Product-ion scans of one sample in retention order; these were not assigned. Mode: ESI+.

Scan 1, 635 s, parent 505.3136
    149.1201; 76
    163.0000; 51
    163.1398; 53
    173.0288; 70
    187.0949; 59
    200.9622; 47
    218.0998; 65
    231.0998; 74
    243.9474; 65
    252.8806; 69
    300.8497; 35
    308.2229; 47
    326.2247; 49
    327.3328; 78
    335.1420; 45
    354.3744; 69
    369.2090; 61
    369.2626; 45
    371.1606; 74
    379.7576; 57
    393.2993; 61
    437.1976; 30
    437.3358; 1000
    437.8761; 63
    438.2427; 53
    438.3361; 271
    439.3393; 57
    440.8129; 34
    441.0135; 35
    441.0762; 36
    449.3277; 50
    471.7747; 32
    485.4152; 59
    485.4766; 50
    488.4103; 50
    503.2693; 53

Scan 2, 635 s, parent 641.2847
    90.9924; 116
    136.1163; 106
    158.9606; 427
    200.9525; 112
    226.9534; 106
    227.9478; 106
    228.9491; 98
    232.9339; 81
    243.9443; 94
    247.0908; 73
    264.9270; 96
    265.9679; 98
    277.1112; 87
    301.2088; 120
    311.9167; 83
    341.3534; 98
    350.3285; 81
    362.9285; 126
    367.0668; 89
    368.9682; 79
    369.1976; 77
    379.9128; 124
    398.2405; 106
    430.9076; 85
    435.7921; 75
    437.3373; 1000
    437.4681; 85
    438.1935; 85
    438.3408; 358
    438.8387; 77
    505.1820; 75
    506.3278; 96
    530.5101; 102
    573.3227; 150
    574.3128; 77
    639.4072; 100

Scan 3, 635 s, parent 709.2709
    158.9634; 222
    200.2012; 88
    200.9538; 186
    226.9518; 241
    227.9550; 122
    256.9702; 118
    263.1161; 92
    266.9717; 84
    317.2043; 133
    352.9110; 92
    363.9296; 96
    364.9499; 78
    365.1438; 78
    366.8914; 78
    371.8716; 98
    379.9089; 98
    399.2380; 129
    430.9062; 125
    433.4935; 78
    437.3377; 1000
    438.3455; 224
    447.3640; 118
    494.5609; 218
    495.5587; 102
    505.3226; 200
    531.5332; 106
    573.3055; 302
    574.3052; 92
    587.4797; 122
    605.5222; 82
    641.3016; 88
    647.2720; 78
    667.2373; 194
    707.0916; 78
    707.5018; 96
    707.5834; 106

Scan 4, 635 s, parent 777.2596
    158.9615; 104
    200.9538; 111
    216.9286; 122
    224.9302; 109
    226.9513; 1000
    242.9416; 107
    252.9788; 127
    266.1529; 134
    267.1604; 134
    336.9260; 116
    362.9255; 195
    381.9132; 107
    385.2068; 98
    388.9893; 95
    430.9056; 181
    437.3335; 513
    438.3307; 104
    439.3382; 197
    447.8899; 118
    494.5627; 202
    495.5788; 118
    496.5723; 122
    505.2357; 100
    505.3195; 184
    507.3359; 91
    569.4963; 111
    573.3063; 687
    574.3081; 141
    575.3179; 161
    576.3138; 98
    577.4794; 109
    638.3818; 98
    652.8748; 118
    683.2900; 104
    709.3320; 116
    717.9076; 98

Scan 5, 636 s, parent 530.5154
    54.9195; 77
    57.8894; 50
    120.0011; 144
    123.1148; 142
    136.1096; 109
    158.9622; 433
    159.2070; 53
    190.9211; 101
    198.9708; 94
    200.9464; 114
    201.9520; 98
    226.9520; 302
    227.0585; 88
    227.9518; 149
    237.0719; 127
    249.1389; 123
    250.1829; 88
    258.9082; 149
    259.1324; 55
    260.9521; 98
    265.1353; 98
    307.1520; 118
    342.2961; 63
    360.8294; 109
    362.9320; 103
    393.2841; 105
    404.1527; 92
    437.3353; 74
    446.7036; 88
    463.3490; 418
    464.3495; 131
    482.3815; 98
    517.2278; 114
    524.5134; 63
    527.3751; 107
    530.5205; 1000

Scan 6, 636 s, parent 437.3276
    132.0995; 126
    172.0408; 208
    173.0849; 64
    226.9576; 159
    231.0887; 103
    273.1442; 121
    301.1786; 80
    305.1254; 103
    307.1834; 100
    311.8015; 85
    317.7228; 46
    323.2595; 123
    335.1282; 129
    370.1548; 126
    435.3149; 152
    437.3289; 1000

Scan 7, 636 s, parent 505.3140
    158.9660; 52
    163.0316; 67
    226.9486; 74
    251.1629; 91
    257.0701; 68
    268.2848; 80
    284.2909; 71
    314.8982; 46
    332.1618; 52
    371.1730; 155
    372.1717; 60
    376.2178; 52
    415.3033; 34
    432.6656; 36
    437.3332; 1000
    438.3339; 371
    438.3847; 61
    438.6556; 60
    439.0184; 42
    439.3337; 61
    443.4748; 40
    465.1242; 101
    485.3234; 52
    494.5477; 98
    500.2112; 67
    502.4527; 52
    502.5151; 49
    503.2712; 61
    503.3453; 71
    503.3944; 34

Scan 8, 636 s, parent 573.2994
    123.0397; 63
    158.9610; 79
    226.9511; 142
    239.9519; 52
    243.9329; 77
    265.9591; 49
    288.8763; 79
    291.1913; 70
    301.2131; 78
    307.1625; 52
    311.0288; 75
    314.8876; 40
    325.1946; 93
    335.2083; 59
    362.9155; 60
    371.1511; 37
    371.1856; 95
    378.7621; 45
    390.8763; 67
    437.3318; 1000
    437.3852; 59
    438.3326; 92
    441.0724; 47
    460.3977; 44
    463.3361; 47
    480.9445; 42
    501.4628; 64
    508.4124; 77
    516.5311; 42
    530.5233; 334
    531.5262; 111
    532.5202; 60
    541.8331; 66
    570.5414; 44
    571.3261; 71
    571.3716; 59

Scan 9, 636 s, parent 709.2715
    158.9667; 514
    162.9782; 147
    226.9510; 1000
    243.9438; 168
    265.9656; 165
    294.9410; 168
    300.8888; 190
    354.0716; 141
    354.8922; 254
    367.2543; 150
    371.1549; 156
    375.9303; 141
    378.9055; 159
    396.8918; 165
    430.9140; 223
    437.3326; 621
    438.3349; 379
    439.3358; 183
    439.8820; 156
    446.8677; 144
    446.9140; 144
    447.9033; 187
    463.3447; 128
    488.9032; 131
    494.5646; 217
    496.5591; 183
    505.3174; 193
    506.2563; 220
    566.8964; 131
    567.9061; 162
    573.3085; 223
    574.2999; 174
    688.4441; 159
    705.4618; 135
    706.5829; 193
    707.4487; 156

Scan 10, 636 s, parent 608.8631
    135.0033; 81
    158.9620; 236
    195.1016; 79
    197.9732; 67
    200.9154; 56
    200.9494; 1000
    201.9577; 65
    202.9562; 67
    224.1588; 81
    226.9509; 275
    227.9590; 93
    243.9398; 87
    255.2259; 73
    265.9630; 87
    268.0175; 81
    270.0055; 57
    270.9758; 127
    294.9401; 79
    295.1407; 87
    300.3088; 87
    319.2180; 61
    336.9234; 89
    338.9426; 85
    362.9273; 67
    366.1872; 62
    379.9211; 59
    412.9138; 62
    430.8956; 87
    434.8914; 98
    435.8923; 68
    467.2255; 79
    473.3628; 71
    497.3577; 62
    514.8814; 70
    563.4472; 64
    605.4357; 57

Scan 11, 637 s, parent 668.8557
    158.9615; 91
    165.1221; 94
    175.9508; 89
    177.1116; 100
    189.1105; 89
    200.9465; 226
    216.9224; 94
    226.9487; 1000
    227.9478; 98
    243.9455; 100
    259.9117; 94
    294.9453; 118
    337.9213; 83
    362.9217; 293
    362.9612; 85
    392.9529; 79
    394.8884; 100
    396.8802; 87
    430.9137; 175
    463.3665; 89
    464.2150; 96
    464.3437; 79
    495.5603; 169
    498.8986; 197
    505.3122; 87
    530.5118; 163
    530.9510; 96
    531.3363; 213
    566.8737; 193
    573.2785; 89
    573.3167; 79
    583.8627; 77
    600.4983; 87
    605.0327; 81
    634.8616; 114
    636.8740; 104

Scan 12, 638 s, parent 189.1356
    91.0487; 149
    107.1282; 142
    108.9091; 179
    117.0609; 213
    121.0894; 135
    122.8985; 81
    134.0950; 1000
    135.1024; 230
    147.1038; 166
    149.1180; 314
    150.1244; 216
    158.0940; 196
    158.9335; 54
    159.0909; 209
    161.1036; 166
    173.1065; 149
    185.1060; 118
    187.1196; 152

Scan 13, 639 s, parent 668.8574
    158.9614; 330
    200.9757; 205
    226.9513; 1000
    227.0267; 125
    228.9620; 138
    230.9327; 122
    258.9128; 160
    283.2665; 167
    294.9463; 176
    295.9394; 173
    297.1767; 170
    336.9176; 128
    354.8941; 192
    362.9276; 542
    371.1454; 183
    391.1223; 205
    394.8902; 144
    404.9234; 131
    430.9113; 705
    431.9230; 128
    437.3376; 144
    444.8697; 125
    455.8507; 131
    468.9632; 122
    494.5459; 212
    498.8990; 266
    530.5087; 183
    532.8920; 163
    566.8950; 170
    599.3117; 189
    600.3304; 151
    612.8442; 147
    634.8720; 160
    636.8770; 298
    640.8207; 141
    666.6080; 163

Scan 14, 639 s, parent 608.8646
    158.9613; 451
    200.9495; 1000
    200.9870; 108
    226.9515; 313
    265.9621; 261
    266.9618; 135
    268.9599; 163
    270.9771; 118
    294.9508; 158
    315.0094; 128
    318.9815; 128
    333.9469; 266
    336.9254; 759
    352.8948; 115
    362.9270; 175
    366.9207; 135
    369.2231; 135
    378.9152; 123
    379.9154; 105
    401.9327; 203
    404.9117; 326
    405.9092; 143
    423.9074; 158
    430.9118; 188
    447.9141; 175
    472.8922; 170
    489.2315; 183
    492.3134; 130
    494.5592; 108
    495.5688; 130
    515.8646; 140
    541.0024; 128
    542.5219; 118
    544.8467; 108
    579.8904; 110
    583.8962; 135

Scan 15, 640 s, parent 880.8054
    158.9655; 181
    226.1347; 122
    226.9529; 436
    265.9698; 158
    270.9800; 156
    294.9416; 151
    362.9236; 130
    372.9547; 161
    374.0894; 107
    430.9148; 112
    469.3701; 110
    469.9251; 112
    469.9696; 128
    470.9797; 130
    472.9127; 189
    498.9123; 324
    530.5289; 115
    540.8936; 275
    566.8854; 209
    569.8716; 105
    583.8867; 107
    602.5239; 115
    605.9058; 191
    608.8741; 1000
    626.8338; 151
    634.9169; 110
    651.8683; 125
    654.1162; 138
    676.8976; 115
    677.2117; 125
    678.8784; 110
    719.8455; 107
    741.9093; 107
    743.6125; 125
    744.8478; 204
    772.8592; 107

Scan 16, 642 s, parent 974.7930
    158.9647; 175
    226.9503; 812
    228.9534; 229
    252.9625; 89
    294.9445; 206
    362.9242; 392
    363.9154; 110
    364.9417; 87
    430.9158; 1000
    431.9147; 93
    458.9289; 91
    494.4981; 89
    494.5617; 660
    495.5654; 210
    496.5903; 106
    497.1659; 89
    498.9016; 504
    499.9062; 108
    566.8871; 849
    567.8879; 134
    568.8816; 143
    575.8583; 100
    631.8054; 102
    634.8245; 91
    634.8801; 517
    635.8851; 108
    636.8931; 108
    639.3868; 89
    639.8851; 89
    692.8214; 100
    702.8662; 277
    740.8513; 117
    818.7846; 89
    838.8715; 139
    839.8527; 97
    859.3204; 97

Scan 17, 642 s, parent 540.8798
    106.9497; 167
    129.9839; 204
    132.9894; 173
    135.0006; 187
    158.9660; 721
    174.9396; 139
    177.9587; 122
    180.9581; 197
    197.9743; 153
    200.9514; 1000
    202.9474; 214
    203.2026; 146
    203.9580; 109
    216.9283; 184
    221.9756; 187
    226.9533; 367
    227.9516; 163
    235.1287; 102
    243.9452; 153
    263.1189; 136
    265.9538; 136
    270.9762; 102
    300.9148; 112
    306.9659; 105
    310.9363; 177
    314.8792; 160
    337.1666; 167
    352.8842; 150
    395.1994; 187
    422.2094; 112
    473.2968; 139
    483.5264; 126
    501.2658; 95
    502.4919; 139
    504.8010; 201
    520.5228; 82

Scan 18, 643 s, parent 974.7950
    158.9633; 139
    226.9526; 343
    227.9546; 69
    294.9440; 82
    295.9463; 65
    336.9322; 85
    362.9225; 107
    363.9418; 66
    379.3842; 61
    399.2247; 63
    430.9208; 83
    466.9226; 61
    494.5646; 1000
    495.5677; 496
    496.5643; 137
    499.5331; 72
    521.3577; 93
    540.8914; 63
    566.8871; 220
    567.8888; 124
    634.8619; 184
    658.0596; 74
    702.8539; 364
    702.9194; 71
    703.8547; 107
    738.4252; 63
    758.8835; 66
    770.8494; 258
    771.8665; 71
    804.8677; 90
    838.8314; 181
    839.8301; 118
    842.8416; 68
    869.8466; 68
    876.9340; 74
    906.8162; 131

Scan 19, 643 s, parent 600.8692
    158.9647; 385
    160.9629; 147
    200.9475; 136
    226.9514; 1000
    227.9542; 109
    228.9529; 86
    260.9246; 152
    261.0982; 109
    294.9310; 127
    338.2010; 100
    354.8829; 88
    362.9232; 295
    362.9705; 77
    363.9336; 172
    393.2072; 77
    404.9054; 104
    405.9092; 88
    430.9126; 472
    430.9640; 84
    431.9245; 95
    434.8979; 91
    446.5378; 77
    465.2297; 95
    498.9086; 122
    502.9998; 88
    529.6931; 84
    530.5240; 107
    531.5441; 107
    534.2191; 77
    538.3578; 152
    566.8776; 177
    567.2217; 107
    567.8831; 122
    568.8910; 86
    571.8763; 116
    574.2203; 104

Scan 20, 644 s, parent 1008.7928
    90.9769; 181
    108.9491; 168
    158.9638; 177
    226.9523; 1000
    227.9542; 190
    265.9593; 174
    294.9396; 248
    310.9077; 155
    311.0832; 161
    362.9259; 232
    378.8804; 152
    430.9097; 400
    443.2174; 174
    462.8460; 158
    465.2254; 165
    495.5891; 161
    496.5711; 290
    497.5690; 161
    498.8936; 190
    502.5071; 281
    514.8661; 174
    530.5215; 229
    531.5380; 206
    566.8887; 258
    598.8441; 397
    599.0340; 219
    609.8769; 168
    634.8665; 174
    641.1231; 158
    647.5373; 158
    702.8544; 155
    770.8439; 171
    838.8342; 155
    899.8308; 155
    907.8425; 161
    966.8419; 155

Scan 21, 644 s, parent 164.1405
    93.0698; 84
    105.0546; 122
    108.0768; 96
    115.0551; 90
    119.0827; 92
    119.9064; 53
    120.0801; 225
    121.0817; 33
    122.0956; 96
    132.0779; 82
    133.0885; 57
    134.0976; 904
    135.1042; 1000
    135.1544; 31
    135.9886; 31
    136.1102; 127
    137.1065; 102
    146.0930; 127
    148.1131; 216
    149.1172; 259
    164.1437; 198

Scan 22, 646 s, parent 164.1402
    106.0648; 42
    108.0788; 108
    120.0786; 295
    121.0882; 106
    122.0934; 100
    134.0956; 825
    135.1045; 1000
    136.1092; 100
    136.1504; 92
    147.0858; 131
    148.1116; 349
    149.1154; 80

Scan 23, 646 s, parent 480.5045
    129.9911; 467
    140.9574; 371
    162.9366; 486
    214.2551; 495
    226.9682; 571
    227.0517; 295
    228.0334; 295
    228.2348; 1000
    242.2906; 486
    253.1500; 438
    256.2588; 476
    256.2862; 562
    270.1945; 524
    275.0843; 590
    279.0198; 448
    336.1706; 390
    343.2350; 562
    352.9637; 324
    366.8881; 219
    413.2577; 428
    414.2130; 486
    421.2541; 276
    464.5409; 571
    477.0204; 305
    478.3122; 276
    478.4515; 324

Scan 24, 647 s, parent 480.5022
    102.0915; 489
    123.9367; 444
    129.9911; 467
    133.0220; 622
    158.9637; 800
    216.9173; 489
    218.0884; 589
    219.1448; 322
    226.9378; 611
    230.9277; 522
    256.2535; 411
    257.2770; 511
    265.9586; 289
    278.2027; 367
    333.3124; 289
    343.1396; 644
    343.2060; 322
    344.9892; 178
    345.2073; 356
    346.3397; 511
    347.1105; 533
    350.9602; 1000
    351.9588; 389
    362.9571; 778
    405.9593; 422
    474.5678; 367
    477.4423; 422
    477.5771; 267
    478.3385; 533

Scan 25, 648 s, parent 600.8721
    106.9542; 95
    158.9625; 389
    160.9763; 106
    175.9578; 102
    200.9597; 100
    216.9260; 117
    226.9512; 1000
    227.9524; 137
    228.9540; 124
    244.9155; 115
    255.9666; 115
    263.1197; 168
    265.9521; 117
    294.9311; 277
    295.9409; 124
    326.9091; 106
    326.9409; 93
    328.9376; 100
    336.9338; 188
    362.9214; 593
    363.9316; 108
    386.2080; 115
    394.8882; 128
    398.2173; 119
    430.9140; 462
    443.2154; 100
    466.2284; 115
    498.9098; 106
    499.9033; 111
    500.8999; 100
    505.8719; 95
    511.3612; 102
    557.5046; 146
    566.8690; 128
    566.9086; 217
    598.3941; 124

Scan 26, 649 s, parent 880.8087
    90.9754; 143
    200.9568; 165
    216.9289; 137
    217.1048; 143
    226.9502; 1000
    228.9630; 218
    243.9384; 156
    294.9351; 150
    336.9264; 131
    362.9288; 134
    391.9275; 156
    401.9516; 156
    430.9064; 262
    448.8981; 153
    469.9265; 230
    490.0749; 134
    494.5730; 215
    498.2729; 146
    498.9021; 162
    521.8600; 156
    537.9166; 174
    540.9026; 321
    542.9430; 134
    577.9058; 181
    605.8929; 255
    608.8762; 922
    609.8909; 150
    639.8215; 168
    673.8832; 187
    741.8769; 190
    745.8630; 193
    746.8459; 137
    787.8541; 137
    809.8680; 165
    816.9542; 140
    838.8633; 137

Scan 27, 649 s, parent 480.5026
    129.9865; 264
    133.1023; 349
    144.9311; 434
    194.1900; 271
    196.9817; 388
    199.1665; 418
    226.2517; 380
    226.9557; 356
    228.2323; 341
    230.9307; 256
    239.1129; 232
    240.0529; 465
    242.0552; 310
    256.2647; 1000
    284.2937; 364
    312.0190; 287
    318.1766; 411
    340.1709; 264
    343.1653; 318
    346.3359; 232
    361.1657; 356
    375.0065; 271
    418.4770; 155
    430.1111; 318

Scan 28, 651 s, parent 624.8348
    114.0874; 111
    158.9636; 86
    200.9491; 180
    216.9267; 193
    226.9518; 1000
    227.9541; 88
    229.9597; 100
    230.9326; 133
    233.1001; 76
    265.9506; 78
    268.9580; 92
    270.9691; 76
    286.8955; 78
    294.9267; 92
    297.2898; 150
    336.9238; 98
    340.3600; 94
    347.2162; 76
    347.9695; 70
    351.2329; 78
    352.8872; 86
    355.8995; 105
    363.1789; 119
    404.9032; 94
    410.2349; 78
    413.1221; 76
    422.8916; 100
    430.9018; 100
    468.2607; 100
    495.5686; 127
    498.8614; 72
    502.8745; 96
    520.5806; 98
    556.8931; 90
    560.5106; 96
    610.3091; 82

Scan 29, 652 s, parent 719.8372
    174.9421; 90
    197.9767; 94
    200.9589; 105
    216.9135; 94
    226.9524; 1000
    228.9577; 99
    242.9252; 180
    243.9449; 133
    257.9244; 88
    265.9611; 163
    310.9250; 92
    336.9239; 193
    352.9214; 131
    362.9271; 167
    363.9270; 92
    391.2014; 94
    392.9432; 88
    430.8975; 113
    446.8747; 98
    446.9024; 94
    447.8914; 84
    460.8107; 103
    472.9048; 169
    475.8328; 94
    491.8768; 96
    494.5590; 81
    515.8741; 94
    529.8815; 84
    540.8687; 84
    570.8683; 99
    575.1799; 98
    586.5477; 83
    624.9005; 83
    648.5551; 81
    655.5712; 83
    687.3835; 94

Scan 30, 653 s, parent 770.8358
    158.9640; 142
    159.9725; 40
    199.0285; 34
    200.9508; 44
    226.9514; 1000
    227.0908; 37
    227.9520; 99
    228.9608; 40
    263.1274; 35
    265.9741; 37
    289.1492; 36
    294.9376; 129
    301.2155; 51
    336.9220; 40
    339.8582; 51
    354.3178; 45
    362.9272; 541
    363.9285; 72
    364.9381; 45
    377.2792; 47
    394.8793; 35
    423.1634; 36
    429.0501; 40
    430.9128; 408
    431.9227; 36
    432.0647; 41
    498.9074; 81
    499.9081; 49
    502.8760; 37
    540.8868; 43
    566.8805; 65
    574.8514; 37
    591.4752; 49
    634.8741; 57
    702.8530; 40
    708.8544; 39

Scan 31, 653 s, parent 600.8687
    158.9683; 331
    189.1420; 96
    226.2123; 108
    226.9506; 1000
    242.9194; 127
    263.7393; 96
    294.9427; 319
    295.1498; 135
    296.9407; 142
    299.1121; 125
    326.8933; 130
    333.9514; 96
    336.9330; 125
    356.8999; 125
    362.9275; 490
    363.9427; 103
    395.9122; 108
    430.9145; 306
    432.9173; 96
    437.8799; 108
    456.8297; 145
    463.1769; 103
    465.2206; 135
    467.2420; 98
    474.8788; 108
    494.5560; 103
    498.9009; 221
    499.9036; 108
    502.8492; 108
    511.3239; 105
    531.4823; 221
    563.1588; 167
    566.8904; 123
    570.8691; 130
    597.3756; 132
    597.6140; 127

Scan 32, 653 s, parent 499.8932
    90.9788; 94
    91.0132; 24
    91.9822; 66
    110.0594; 52
    129.9953; 65
    158.9637; 967
    159.9750; 44
    161.0163; 50
    161.1502; 40
    162.0180; 71
    176.9778; 41
    213.1810; 30
    226.9509; 1000
    227.0152; 39
    227.2162; 21
    227.2822; 38
    227.9564; 35
    228.9517; 53
    228.9746; 47
    236.1370; 46
    252.8741; 38
    263.1320; 35
    294.9349; 110
    295.9436; 48
    298.9125; 54
    300.9150; 49
    483.3561; 65
    496.5678; 115
    497.4148; 36
    497.5688; 82

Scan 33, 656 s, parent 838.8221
    158.9633; 229
    200.9485; 42
    226.9524; 1000
    244.9685; 58
    286.0617; 39
    294.9366; 150
    325.1657; 67
    329.2517; 46
    336.9302; 47
    338.1661; 73
    352.9041; 41
    361.8811; 39
    362.9276; 749
    363.9260; 48
    364.9322; 42
    429.8719; 78
    430.9149; 630
    431.9225; 82
    432.9242; 88
    433.9294; 64
    475.4224; 45
    498.8977; 380
    499.9024; 54
    499.9850; 67
    537.8804; 40
    555.3708; 57
    559.1434; 43
    566.8911; 207
    567.8931; 45
    570.7327; 43
    575.3922; 48
    598.8325; 45
    634.8779; 71
    702.8571; 67
    703.8366; 42
    836.6402; 47

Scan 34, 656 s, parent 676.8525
    158.9619; 172
    183.0610; 200
    200.9531; 253
    224.1075; 147
    226.9530; 688
    227.9584; 144
    243.9385; 134
    244.9373; 134
    265.9589; 522
    266.9657; 134
    270.9775; 178
    311.9418; 197
    336.9267; 1000
    353.0798; 203
    362.9263; 306
    393.3197; 188
    403.0494; 178
    404.9136; 472
    430.9210; 175
    447.2384; 175
    447.9121; 162
    470.9503; 141
    472.1041; 153
    472.1474; 206
    472.9000; 403
    473.0733; 134
    473.9091; 303
    474.4638; 144
    498.9308; 203
    540.8961; 281
    573.1411; 134
    610.8240; 203
    655.0541; 153
    657.8995; 188
    673.5716; 147
    674.5740; 150

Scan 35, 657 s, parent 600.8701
    107.9612; 83
    129.9846; 91
    158.9645; 289
    200.9554; 127
    226.9517; 1000
    227.9490; 104
    239.1262; 77
    243.9234; 103
    259.1291; 77
    272.1576; 88
    294.9393; 73
    317.2089; 77
    319.2254; 80
    326.8983; 78
    336.9235; 178
    362.9277; 354
    363.9364; 91
    394.8949; 145
    397.0394; 72
    398.1227; 70
    422.8906; 93
    430.9143; 349
    432.9209; 108
    467.2096; 82
    475.4232; 67
    498.9052; 83
    501.9012; 64
    510.8043; 60
    521.3248; 77
    534.8484; 80
    554.3498; 75
    565.3500; 72
    566.8971; 233
    567.9102; 93
    598.3758; 86
    599.1891; 106

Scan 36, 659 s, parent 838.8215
    90.9814; 53
    158.9649; 79
    173.0793; 47
    200.9433; 38
    226.8365; 37
    226.9520; 701
    227.9533; 39
    234.8585; 37
    285.1409; 37
    294.9442; 219
    295.0043; 48
    295.9358; 39
    296.9971; 35
    362.9280; 796
    363.9294; 38
    364.9369; 65
    379.9105; 39
    389.2462; 52
    396.8692; 38
    404.9185; 33
    427.1293; 37
    430.9165; 1000
    431.9117; 96
    431.9412; 52
    486.9312; 44
    498.9030; 123
    515.9001; 36
    566.8828; 172
    567.9019; 66
    568.8956; 33
    634.8768; 56
    702.8849; 40
    719.8636; 34
    721.2366; 37
    727.8795; 43
    770.8417; 46

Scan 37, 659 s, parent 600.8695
    90.9909; 90
    158.9660; 224
    176.9761; 71
    226.9532; 1000
    226.9954; 66
    227.9596; 105
    245.0439; 109
    249.1515; 92
    263.1333; 75
    270.9713; 88
    270.9975; 70
    284.2476; 92
    294.9405; 361
    295.9451; 73
    327.9069; 87
    329.2381; 70
    330.2464; 77
    331.1693; 77
    336.9201; 82
    357.2252; 112
    362.9283; 377
    363.9445; 82
    366.9121; 73
    395.1107; 66
    395.8826; 107
    397.2182; 70
    430.9131; 165
    432.9154; 168
    466.1996; 99
    498.9110; 141
    537.3280; 97
    553.9146; 82
    566.9115; 87
    567.9087; 92
    569.3087; 109
    598.5905; 77

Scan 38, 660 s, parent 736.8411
    150.1285; 110
    158.9678; 161
    160.0437; 132
    226.9517; 1000
    227.9557; 121
    265.9590; 104
    294.9435; 152
    322.7446; 91
    325.2092; 104
    336.9307; 99
    352.8934; 84
    362.9291; 305
    363.9323; 104
    364.9282; 82
    430.9155; 457
    431.9166; 102
    453.3882; 97
    462.8447; 106
    463.0588; 108
    474.9216; 199
    496.1570; 91
    498.9036; 219
    499.9056; 99
    566.8677; 119
    566.9054; 309
    573.1609; 97
    573.8712; 113
    597.0424; 86
    597.8645; 113
    608.8809; 88
    629.1099; 84
    634.8741; 110
    635.8690; 91
    653.3797; 95
    702.8657; 199
    734.4711; 99

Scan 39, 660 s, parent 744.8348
    158.9591; 219
    200.9544; 390
    218.9330; 200
    226.9513; 1000
    243.9482; 214
    263.2105; 205
    265.9642; 524
    279.0835; 286
    294.9436; 252
    327.1826; 243
    336.9222; 438
    337.9324; 310
    354.0908; 338
    362.9304; 310
    363.9252; 229
    401.9334; 281
    404.9158; 481
    409.1461; 276
    420.9160; 295
    430.9088; 471
    447.9088; 229
    469.9288; 262
    472.9077; 686
    473.9084; 219
    498.8896; 438
    537.9273; 219
    540.8870; 438
    541.8858; 319
    582.8837; 243
    583.8884; 205
    606.8962; 224
    608.8820; 409
    676.8668; 243
    690.2916; 267
    741.6459; 205
    742.6870; 233

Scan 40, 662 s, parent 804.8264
    135.0514; 128
    151.0728; 131
    158.9614; 290
    197.0815; 140
    226.9496; 1000
    226.9848; 140
    242.9283; 137
    251.1139; 122
    294.9416; 185
    311.9334; 140
    362.9269; 394
    393.3062; 194
    430.9127; 636
    435.1971; 191
    463.2575; 137
    463.8660; 125
    463.9174; 155
    469.9292; 131
    470.9352; 128
    498.8829; 367
    498.8902; 149
    499.9010; 143
    505.8698; 134
    531.8832; 131
    532.8649; 137
    559.5223; 140
    566.8898; 227
    567.8953; 137
    576.3115; 140
    615.1723; 128
    619.5238; 143
    634.8644; 179
    635.9135; 125
    702.8492; 275
    703.8494; 134
    734.8013; 194

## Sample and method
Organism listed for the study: Scleractinia
Acquired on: maXis
Preparation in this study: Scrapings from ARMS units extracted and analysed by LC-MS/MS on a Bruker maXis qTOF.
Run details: material: ARMS unit scrapings; method: maXis qTOF LC-MS; setting: coral reef with pH gradient, Papua New Guinea
Dataset: Papua New Guinea pH gradient ARMS
